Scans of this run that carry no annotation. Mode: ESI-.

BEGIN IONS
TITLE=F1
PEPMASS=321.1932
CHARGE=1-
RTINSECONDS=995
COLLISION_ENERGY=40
321.1930 999
76.9704 486
303.1820 432
150.9898 107
94.9813 89
129.9138 66
55.0332 59
END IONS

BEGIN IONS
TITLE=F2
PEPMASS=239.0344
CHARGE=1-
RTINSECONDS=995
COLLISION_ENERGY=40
59.0141 999
223.0280 660
92.0203 142
208.1020 134
84.0356 133
END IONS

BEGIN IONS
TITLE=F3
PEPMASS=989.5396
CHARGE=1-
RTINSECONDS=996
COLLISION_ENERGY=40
501.0940 999
302.2885 319
727.3016 246
745.3110 206
462.2344 95
297.9102 94
874.0126 94
END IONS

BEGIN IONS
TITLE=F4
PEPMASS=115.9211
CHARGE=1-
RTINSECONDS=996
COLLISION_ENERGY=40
115.9211 999
99.9262 397
100.9263 12
END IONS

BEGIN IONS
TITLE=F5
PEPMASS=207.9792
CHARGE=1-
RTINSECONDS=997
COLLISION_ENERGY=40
59.0140 999
178.9113 183
129.9189 131
103.0618 96
90.0328 81
END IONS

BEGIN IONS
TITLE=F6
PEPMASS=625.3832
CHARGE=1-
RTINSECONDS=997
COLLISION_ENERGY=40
381.1602 999
363.1499 333
625.3819 235
365.1300 87
210.9567 67
END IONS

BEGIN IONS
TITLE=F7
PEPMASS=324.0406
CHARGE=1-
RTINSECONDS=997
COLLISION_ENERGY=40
302.2928 999
294.0654 193
57.3088 166
END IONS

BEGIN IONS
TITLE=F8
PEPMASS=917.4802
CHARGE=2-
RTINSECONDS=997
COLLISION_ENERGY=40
917.4789 999
290.0893 310
1544.8665 124
1543.8392 93
1545.8624 85
142.0512 60
154.0521 57
126.0568 56
308.2970 51
291.0935 44
581.1896 36
885.4831 36
150.0569 35
1422.3777 32
1338.8381 32
216.5824 31
930.9065 30
272.0804 30
END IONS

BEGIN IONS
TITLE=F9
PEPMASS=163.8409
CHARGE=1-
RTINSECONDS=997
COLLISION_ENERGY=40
163.8409 999
144.0329 380
121.9995 86
149.1391 85
154.8339 81
140.9613 72
END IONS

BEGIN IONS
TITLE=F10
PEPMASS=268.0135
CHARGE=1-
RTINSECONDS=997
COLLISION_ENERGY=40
104.3776 999
128.0795 941
57.4786 797
88.5160 703
55.2588 671
94.8923 654
END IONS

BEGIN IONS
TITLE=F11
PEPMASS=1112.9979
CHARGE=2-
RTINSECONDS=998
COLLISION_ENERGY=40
1112.9901 999
290.0891 509
1750.1929 301
668.7556 274
399.7619 257
339.2679 220
241.5835 213
347.5187 212
181.2984 210
194.3869 209
283.1913 194
END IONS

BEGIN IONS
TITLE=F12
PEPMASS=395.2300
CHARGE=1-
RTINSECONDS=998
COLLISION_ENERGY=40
59.0140 999
315.8372 65
377.4655 57
331.8690 48
END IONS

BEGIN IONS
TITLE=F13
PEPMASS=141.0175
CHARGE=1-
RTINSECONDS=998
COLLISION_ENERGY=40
59.0141 999
82.8456 84
92.4590 82
63.8017 76
END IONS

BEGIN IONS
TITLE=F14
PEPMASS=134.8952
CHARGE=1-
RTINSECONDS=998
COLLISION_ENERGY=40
134.8951 999
99.9263 66
120.9773 42
END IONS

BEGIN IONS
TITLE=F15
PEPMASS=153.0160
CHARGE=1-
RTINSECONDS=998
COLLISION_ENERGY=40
133.0098 999
153.0162 179
END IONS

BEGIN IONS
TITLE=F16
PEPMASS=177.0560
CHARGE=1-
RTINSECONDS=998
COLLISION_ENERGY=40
59.0140 999
126.9304 519
146.8996 519
94.9802 491
108.9968 488
145.0298 471
144.9409 433
118.9249 425
97.9450 410
END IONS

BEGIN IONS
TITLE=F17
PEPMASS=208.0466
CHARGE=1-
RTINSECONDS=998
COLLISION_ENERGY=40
59.0141 999
178.9109 198
177.9683 100
183.8157 91
END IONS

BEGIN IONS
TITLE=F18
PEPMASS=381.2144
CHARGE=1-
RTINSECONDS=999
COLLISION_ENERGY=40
59.0141 999
321.1946 117
363.1494 109
365.1266 93
302.2932 85
END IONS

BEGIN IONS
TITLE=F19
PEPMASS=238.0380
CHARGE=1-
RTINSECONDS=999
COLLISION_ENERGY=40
59.0140 999
60.0175 194
78.2216 124
107.8952 111
103.2353 101
END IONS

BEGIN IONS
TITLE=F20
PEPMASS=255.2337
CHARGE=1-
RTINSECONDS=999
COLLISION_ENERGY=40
255.2339 999
255.2018 13
255.1679 10
255.2967 8
END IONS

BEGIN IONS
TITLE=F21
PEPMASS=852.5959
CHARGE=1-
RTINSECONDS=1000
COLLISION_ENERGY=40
608.3713 999
199.1227 323
74.0114 309
191.0416 279
END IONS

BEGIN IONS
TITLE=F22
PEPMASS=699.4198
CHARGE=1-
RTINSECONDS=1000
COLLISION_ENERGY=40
281.2509 999
395.1735 471
255.2343 377
455.1420 259
384.4650 188
382.2960 182
78.9594 168
519.9904 166
251.2686 152
52.9317 143
END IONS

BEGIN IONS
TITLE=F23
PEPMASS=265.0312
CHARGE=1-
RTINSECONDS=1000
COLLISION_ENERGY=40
133.0096 999
265.0313 297
131.0141 222
221.0235 202
247.0209 55
59.0141 46
149.8626 42
END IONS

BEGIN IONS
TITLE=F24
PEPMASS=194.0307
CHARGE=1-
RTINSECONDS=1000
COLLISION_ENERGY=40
130.0182 999
142.5018 407
51.2417 401
102.1305 386
119.5557 383
190.8965 382
75.7103 360
END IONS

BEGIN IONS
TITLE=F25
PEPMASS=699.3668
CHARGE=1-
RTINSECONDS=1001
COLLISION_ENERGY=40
699.3657 999
281.2492 869
255.2343 416
455.1431 277
639.3970 252
395.1810 199
528.1282 174
78.9595 142
END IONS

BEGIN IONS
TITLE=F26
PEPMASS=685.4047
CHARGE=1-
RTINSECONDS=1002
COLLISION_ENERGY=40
381.1603 999
625.3812 740
363.1522 511
441.1268 152
423.1151 144
468.4952 117
98.0903 113
186.1837 109
END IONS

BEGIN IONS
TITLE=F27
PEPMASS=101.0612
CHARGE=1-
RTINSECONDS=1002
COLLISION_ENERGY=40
101.0612 999
57.9722 25
END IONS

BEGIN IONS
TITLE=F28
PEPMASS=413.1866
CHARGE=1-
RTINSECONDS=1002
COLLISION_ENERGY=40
168.9635 999
302.2974 356
154.9478 270
413.1873 207
292.3270 111
129.1351 87
68.9045 83
219.0825 83
83.8726 73
END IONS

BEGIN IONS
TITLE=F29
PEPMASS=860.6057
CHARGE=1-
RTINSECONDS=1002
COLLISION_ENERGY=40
302.2721 999
281.2493 913
302.3145 699
523.5217 389
78.9592 371
264.8304 351
98.1296 330
72.9337 312
END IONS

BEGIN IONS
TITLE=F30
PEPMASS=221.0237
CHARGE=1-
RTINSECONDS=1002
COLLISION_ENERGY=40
221.0238 999
89.0026 113
203.0126 29
87.0067 28
177.0166 27
END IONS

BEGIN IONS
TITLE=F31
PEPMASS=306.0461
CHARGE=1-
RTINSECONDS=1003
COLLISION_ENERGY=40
174.0242 999
288.0352 947
175.0207 838
131.0145 251
306.0471 213
130.0171 151
244.0307 104
126.9306 85
END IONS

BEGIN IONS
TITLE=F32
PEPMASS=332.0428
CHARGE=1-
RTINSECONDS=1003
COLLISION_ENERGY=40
332.0410 999
314.0332 655
288.0382 607
263.5647 488
133.6796 484
86.3772 447
212.6461 434
103.4889 421
136.3604 406
62.8265 396
183.6806 380
END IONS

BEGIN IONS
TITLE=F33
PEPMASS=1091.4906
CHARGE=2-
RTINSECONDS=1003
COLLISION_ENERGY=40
1091.4917 999
290.0885 531
1893.8735 196
1892.8679 191
302.2931 156
1894.8615 76
1601.8094 75
638.0988 71
1523.2897 65
2086.2532 64
2116.2795 64
639.0971 63
1815.2979 61
1292.0851 61
168.0683 51
END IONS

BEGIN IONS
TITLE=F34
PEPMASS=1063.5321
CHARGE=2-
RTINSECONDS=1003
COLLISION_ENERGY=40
290.0880 999
917.9856 612
1544.8571 502
917.4784 500
1545.8514 462
1836.9446 171
302.2791 158
265.0159 114
493.1485 111
END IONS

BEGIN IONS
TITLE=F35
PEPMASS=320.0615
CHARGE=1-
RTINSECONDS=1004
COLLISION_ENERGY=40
172.9638 999
251.7281 682
175.0218 650
230.2408 562
END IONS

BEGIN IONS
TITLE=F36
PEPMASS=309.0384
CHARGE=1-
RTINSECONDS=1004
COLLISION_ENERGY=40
302.2739 999
302.3136 896
177.0167 822
291.0293 498
65.9747 426
END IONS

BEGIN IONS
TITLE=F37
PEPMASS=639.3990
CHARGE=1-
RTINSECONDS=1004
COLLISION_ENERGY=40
395.1758 999
363.1498 340
639.4028 298
396.4557 69
57.8898 63
224.2041 62
98.8981 59
73.0776 58
113.0920 57
END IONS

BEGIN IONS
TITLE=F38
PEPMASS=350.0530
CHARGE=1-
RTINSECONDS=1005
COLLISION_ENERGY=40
302.3067 999
218.0312 580
219.0279 533
332.0435 446
278.2344 375
172.9739 375
276.7168 366
71.0969 317
218.9208 303
END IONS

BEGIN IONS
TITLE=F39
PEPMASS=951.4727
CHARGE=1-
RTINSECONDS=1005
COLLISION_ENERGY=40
78.9594 999
951.4684 698
283.2663 558
302.2802 443
727.4319 427
617.6541 415
622.1085 411
331.3452 372
END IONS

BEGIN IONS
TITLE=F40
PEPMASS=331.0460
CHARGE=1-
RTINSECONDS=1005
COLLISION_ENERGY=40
331.0451 999
313.0372 803
229.9976 348
239.9606 342
END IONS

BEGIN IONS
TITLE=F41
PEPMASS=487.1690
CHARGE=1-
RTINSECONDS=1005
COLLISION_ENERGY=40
487.1672 999
438.9533 361
125.0534 330
105.0933 309
END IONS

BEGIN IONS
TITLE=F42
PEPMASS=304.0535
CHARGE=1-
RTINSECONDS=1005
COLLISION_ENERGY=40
174.0251 999
173.0289 766
286.0422 650
287.0381 351
302.3089 280
130.0175 165
END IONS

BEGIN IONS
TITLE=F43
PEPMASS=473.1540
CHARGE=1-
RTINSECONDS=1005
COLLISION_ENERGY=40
473.1509 999
210.2042 256
198.0699 238
279.2027 233
167.8555 220
END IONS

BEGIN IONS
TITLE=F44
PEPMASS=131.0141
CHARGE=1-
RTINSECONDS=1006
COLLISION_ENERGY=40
131.0141 999
115.9212 797
114.1934 126
112.6811 111
END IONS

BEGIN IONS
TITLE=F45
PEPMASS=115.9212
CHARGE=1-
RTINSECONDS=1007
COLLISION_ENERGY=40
115.9211 999
99.9262 410
100.9261 16
END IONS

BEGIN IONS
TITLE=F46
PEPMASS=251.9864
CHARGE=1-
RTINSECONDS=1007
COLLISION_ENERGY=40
191.9659 999
161.7782 729
107.5185 678
106.0696 645
55.2985 639
88.8172 633
END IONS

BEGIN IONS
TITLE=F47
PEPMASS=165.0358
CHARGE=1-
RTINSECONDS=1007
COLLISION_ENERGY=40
145.0304 999
149.0099 333
117.0294 181
158.9867 158
END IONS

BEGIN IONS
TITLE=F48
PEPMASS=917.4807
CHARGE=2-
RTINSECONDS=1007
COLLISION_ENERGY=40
917.4799 999
290.0881 313
1544.8594 163
1543.8556 95
1545.8672 75
302.2789 64
154.0512 61
138.0564 54
142.0512 50
302.3121 46
291.0926 43
126.0560 43
1311.8270 39
1405.0349 34
1068.9220 34
172.9716 31
219.3626 30
390.9867 28
END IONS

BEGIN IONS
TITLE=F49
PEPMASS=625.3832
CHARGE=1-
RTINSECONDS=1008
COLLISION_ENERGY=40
381.1606 999
625.3826 257
363.1500 228
210.9565 70
320.7348 67
417.2126 59
484.2277 58
233.2068 55
END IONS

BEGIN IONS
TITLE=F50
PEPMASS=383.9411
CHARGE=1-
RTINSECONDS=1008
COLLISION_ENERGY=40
59.0141 999
235.9739 419
207.9798 299
129.9074 240
299.9508 222
211.0668 198
END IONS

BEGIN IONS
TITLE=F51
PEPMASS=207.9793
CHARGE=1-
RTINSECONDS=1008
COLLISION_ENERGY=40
59.0140 999
56.5631 83
69.7762 81
131.6812 79
107.3636 76
70.0742 76
154.3498 74
52.7503 72
61.6967 71
177.9689 71
80.7886 69
127.3487 67
END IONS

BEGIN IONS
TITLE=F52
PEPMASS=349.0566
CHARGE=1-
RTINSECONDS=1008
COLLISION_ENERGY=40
218.0313 999
331.0459 833
217.0354 681
219.0275 525
313.0372 519
219.9294 375
311.6920 348
END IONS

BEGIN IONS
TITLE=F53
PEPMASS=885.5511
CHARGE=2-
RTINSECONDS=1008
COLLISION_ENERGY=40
885.5530 999
283.2657 221
241.0121 103
303.2328 102
152.9967 77
1249.0140 53
469.1794 53
295.4089 53
1065.0403 52
1322.3138 52
1252.3824 51
385.5392 46
211.9127 42
129.8998 41
END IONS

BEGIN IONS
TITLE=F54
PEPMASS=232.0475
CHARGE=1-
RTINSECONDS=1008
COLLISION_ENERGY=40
232.0475 999
59.0140 71
87.0067 47
101.0227 28
END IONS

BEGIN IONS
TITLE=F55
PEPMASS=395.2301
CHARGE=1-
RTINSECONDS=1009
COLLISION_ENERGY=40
59.0139 999
54.2178 170
208.7557 162
57.3326 151
58.3696 147
129.3250 138
51.1903 137
59.7280 127
86.2766 126
END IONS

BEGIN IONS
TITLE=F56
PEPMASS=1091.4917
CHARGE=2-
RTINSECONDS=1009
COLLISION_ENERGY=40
1091.4886 999
290.0896 367
537.8378 132
1259.0425 128
1124.7126 119
1004.1154 117
880.7844 108
151.5957 99
527.8207 98
283.1510 91
END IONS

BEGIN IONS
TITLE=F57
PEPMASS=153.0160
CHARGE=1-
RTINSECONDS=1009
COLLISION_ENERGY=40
133.0096 999
153.0167 155
98.3295 46
141.3976 45
108.7642 43
62.3877 43
94.6425 41
END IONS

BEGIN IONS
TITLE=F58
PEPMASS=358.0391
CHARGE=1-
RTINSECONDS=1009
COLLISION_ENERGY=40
358.0397 999
314.0312 395
344.1509 210
260.7975 209
169.0241 206
345.1674 197
END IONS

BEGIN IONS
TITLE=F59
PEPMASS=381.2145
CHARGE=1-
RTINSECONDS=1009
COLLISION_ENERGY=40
59.0141 999
302.2737 491
302.3144 382
78.4125 233
132.3412 217
84.4165 210
96.5022 209
153.2577 200
64.3801 199
END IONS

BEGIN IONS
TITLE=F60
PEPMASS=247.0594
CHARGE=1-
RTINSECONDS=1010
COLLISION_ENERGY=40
247.0612 999
115.0213 889
209.5565 284
62.3114 211
70.5797 204
103.7130 203
59.0457 187
END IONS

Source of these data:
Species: Mus musculus
MS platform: Thermo Q Exactive HF hybrid Orbitrap
Material: anterior cingulate cortex
Genotype: Shank3b knockout
Sample: sample source: Anterior Cingulate Cortex; chromatography: Reversed phase; Thermo Hypersil GOLD aQ (100 x 2.1mm,1.9um)
Dataset: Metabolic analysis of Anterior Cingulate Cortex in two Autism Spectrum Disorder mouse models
